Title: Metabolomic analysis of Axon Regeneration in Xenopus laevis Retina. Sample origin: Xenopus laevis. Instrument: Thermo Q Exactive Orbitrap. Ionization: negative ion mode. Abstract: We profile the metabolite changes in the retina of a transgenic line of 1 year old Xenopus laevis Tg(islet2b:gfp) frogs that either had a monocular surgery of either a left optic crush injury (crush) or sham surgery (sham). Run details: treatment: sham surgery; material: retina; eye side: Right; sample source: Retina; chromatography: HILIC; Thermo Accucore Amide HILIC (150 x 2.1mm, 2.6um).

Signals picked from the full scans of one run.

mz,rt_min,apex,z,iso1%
223.050,5.75,5.5e4,-,-
71.013,5.75,5.0e4,-,-
160.918,5.75,5.0e4,-,-
332.923,5.75,4.9e4,-,-
194.988,5.75,4.9e4,-,-
259.983,5.75,4.9e4,-,-
114.933,5.75,4.7e4,-,-
130.050,5.75,4.7e4,-,-
101.023,5.75,4.5e4,-,-
316.948,5.75,4.5e4,-,-
135.970,5.75,4.4e4,-,-
143.034,5.75,4.3e4,-,-
172.941,5.75,4.2e4,-,-
131.034,5.75,4.2e4,-,-
321.211,5.75,4.2e4,-,-
130.928,5.75,4.1e4,-,-
322.894,5.75,4.1e4,-,-
257.984,5.75,4.0e4,-,-
142.974,5.75,4.0e4,-,-
173.962,5.75,3.9e4,-,-
68.994,5.75,3.9e4,-,-
174.933,5.75,3.8e4,-,-
101.923,5.75,3.8e4,-,-
285.032,5.75,3.8e4,-,-
182.022,5.75,3.7e4,-,-
129.975,5.75,3.6e4,-,-
150.941,5.75,3.6e4,-,-
197.940,5.75,3.6e4,-,-
136.107,5.75,3.6e4,-,-
256.060,5.75,3.4e4,-,-
97.930,5.75,3.3e4,-,-
235.926,5.75,3.3e4,-,-
236.096,5.75,3.3e4,-,-
242.944,5.75,3.3e4,-,-
126.935,5.75,3.2e4,-,-
146.982,5.75,3.2e4,-,-
120.928,5.75,3.2e4,-,-
285.036,5.75,3.2e4,-,-
207.051,5.75,3.2e4,-,-
188.915,5.75,3.2e4,-,-
240.929,5.75,3.2e4,-,-
92.927,5.75,3.2e4,-,-
165.040,5.75,3.1e4,-,-
165.022,5.75,3.1e4,-,-
149.045,5.75,3.1e4,-,-
138.019,5.75,3.1e4,-,-
250.112,5.75,3.0e4,-,-
231.932,5.75,2.9e4,-,-
256.903,5.75,2.9e4,-,-
228.994,5.75,2.9e4,-,-
223.046,5.75,2.9e4,-,-
299.099,5.75,2.9e4,-,-
230.078,5.75,2.8e4,-,-
130.087,5.75,2.8e4,-,-
417.064,5.75,2.8e4,-,-
348.896,5.75,2.7e4,-,-
239.077,5.75,2.7e4,-,-
179.892,5.75,2.7e4,-,-
256.050,5.75,2.6e4,-,-
160.915,5.75,2.6e4,-,-
84.950,5.75,2.6e4,-,-
338.867,5.75,2.5e4,-,-
270.880,5.75,2.5e4,-,-
275.957,5.75,2.4e4,-,-
298.151,5.75,2.4e4,-,-
183.963,5.75,2.3e4,-,-
194.924,5.75,2.2e4,-,-
121.028,5.75,2.1e4,-,-
416.884,5.75,2.1e4,-,-
400.910,5.75,2.1e4,-,-
334.001,5.75,2.1e4,-,-
125.006,5.75,2.1e4,-,-
182.988,5.75,2.1e4,-,-
297.959,5.75,2.1e4,-,-
306.920,5.75,2.0e4,-,-
222.080,5.75,2.0e4,-,-
134.046,5.75,2.0e4,-,-
105.959,5.75,2.0e4,-,-
160.954,5.75,2.0e4,-,-
224.077,5.75,2.0e4,-,-
361.038,5.75,1.9e4,-,-
287.152,5.75,1.9e4,-,-
183.897,5.75,1.9e4,-,-
177.040,5.75,1.8e4,-,-
238.093,5.75,1.8e4,-,-
193.035,5.75,1.8e4,-,-
160.061,5.75,1.8e4,-,-
87.721,5.75,1.7e4,-,-
125.898,5.75,1.7e4,-,-
165.001,5.75,1.7e4,-,-
187.042,5.75,1.7e4,-,-
149.936,5.75,1.7e4,-,-
201.038,5.75,1.7e4,-,-
279.016,5.75,1.7e4,-,-
210.098,5.75,1.6e4,-,-
179.902,5.75,1.6e4,-,-
190.921,5.75,1.6e4,-,-
158.978,5.75,1.6e4,-,-
129.018,5.75,1.6e4,-,-
215.937,5.75,1.4e4,-,-
309.023,5.75,1.4e4,-,-
148.043,5.75,1.4e4,-,-
228.903,5.75,1.3e4,-,-
143.951,5.75,1.3e4,-,-
176.889,5.75,1.2e4,-,-
187.024,5.75,1.2e4,-,-
246.948,5.75,1.2e4,-,-
259.963,5.75,1.1e4,-,-
79.956,5.75,1.1e4,-,-
164.927,5.75,1.1e4,-,-
206.944,5.75,1.0e4,-,-
252.109,5.75,1.0e4,-,-
261.914,5.75,1.0e4,-,-
87.721,5.75,9.9e3,-,-
195.051,5.75,9.7e3,-,-
91.011,5.77,1.0e5,-,-
90.993,5.77,9.6e4,-,-
218.963,5.77,8.6e4,-,-
90.990,5.77,3.9e4,-,-
91.015,5.77,2.4e4,-,-
94.924,5.77,2.1e4,-,-
210.931,5.77,1.2e4,-,-
327.970,5.77,1.2e4,-,-
91.012,5.79,6.9e4,-,-
206.013,5.79,1.2e4,-,-
202.929,5.79,8.3e3,-,-
130.957,5.82,3.8e4,-,-
116.928,5.84,2.4e5,-,-
240.973,5.84,5.7e3,-,-
99.925,5.86,1.5e5,-,-
131.915,5.86,1.4e5,-,-
133.923,5.86,3.0e4,-,-
384.936,5.86,1.1e4,-,-
137.008,5.87,3.0e4,-,-
468.897,5.87,1.2e4,-,-
125.006,5.87,7.2e3,-,-
182.977,5.87,6.7e3,-,-
251.885,5.87,6.0e3,-,-
131.915,5.93,5.8e4,-,-
92.006,5.94,2.1e5,-,-
105.018,5.94,1.4e5,1,5
134.864,5.94,1.3e5,-,-
82.971,5.94,8.3e4,-,-
191.994,5.94,7.2e4,-,-
185.076,5.94,2.8e4,-,-
91.004,5.94,2.1e4,-,-
71.013,5.94,1.3e4,-,-
91.005,5.94,1.3e4,-,-
91.005,5.94,1.1e4,-,-
88.003,5.94,7.3e3,-,-
186.103,5.96,6.8e4,-,-
104.953,5.96,5.9e4,-,-
92.927,5.96,1.7e4,-,-
84.950,5.96,1.3e4,-,-
94.924,5.96,1.1e4,-,-
136.862,5.98,2.5e5,-,-
190.928,5.98,1.4e5,-,-
82.971,5.98,1.2e5,-,-
286.081,5.98,1.1e5,-,-
136.861,5.98,7.7e4,-,-
123.901,5.98,6.7e4,-,-
170.870,5.98,5.9e4,-,-
160.841,5.98,5.6e4,-,-
162.838,5.98,5.5e4,-,-
235.084,5.98,5.2e4,-,-
189.931,5.98,4.5e4,-,-
129.975,5.98,4.0e4,-,-
258.916,5.98,2.7e4,-,-
256.050,5.98,2.4e4,-,-
179.902,5.98,2.3e4,-,-
148.007,5.98,2.2e4,-,-
146.938,5.98,2.1e4,-,-
130.957,5.98,2.1e4,-,-
125.899,5.98,2.0e4,-,-
381.160,5.98,1.8e4,1,22
204.944,5.98,1.8e4,-,-
235.926,5.98,1.7e4,-,-
125.898,5.98,1.5e4,-,-
257.919,5.98,1.4e4,-,-
157.870,5.98,1.2e4,-,-
249.942,5.98,1.2e4,-,-
236.096,5.98,1.2e4,-,-
221.800,5.98,1.1e4,-,-
127.896,5.98,1.1e4,-,-
254.763,5.98,1.1e4,-,-
282.038,5.98,9.7e3,-,-
326.904,5.98,8.9e3,-,-
181.899,5.98,8.8e3,-,-
247.890,5.98,8.7e3,-,-
100.003,5.98,8.2e3,-,-
194.915,5.98,8.1e3,-,-
171.870,5.98,7.7e3,-,-
178.977,5.98,7.0e3,-,-
119.946,5.98,6.1e3,-,-
135.029,6.01,1.8e4,-,-
89.023,6.05,9.9e4,-,-
172.091,6.05,9.9e3,-,-
116.927,6.08,7.5e4,-,-
244.968,6.08,7.3e4,-,-
115.920,6.08,6.1e4,-,-
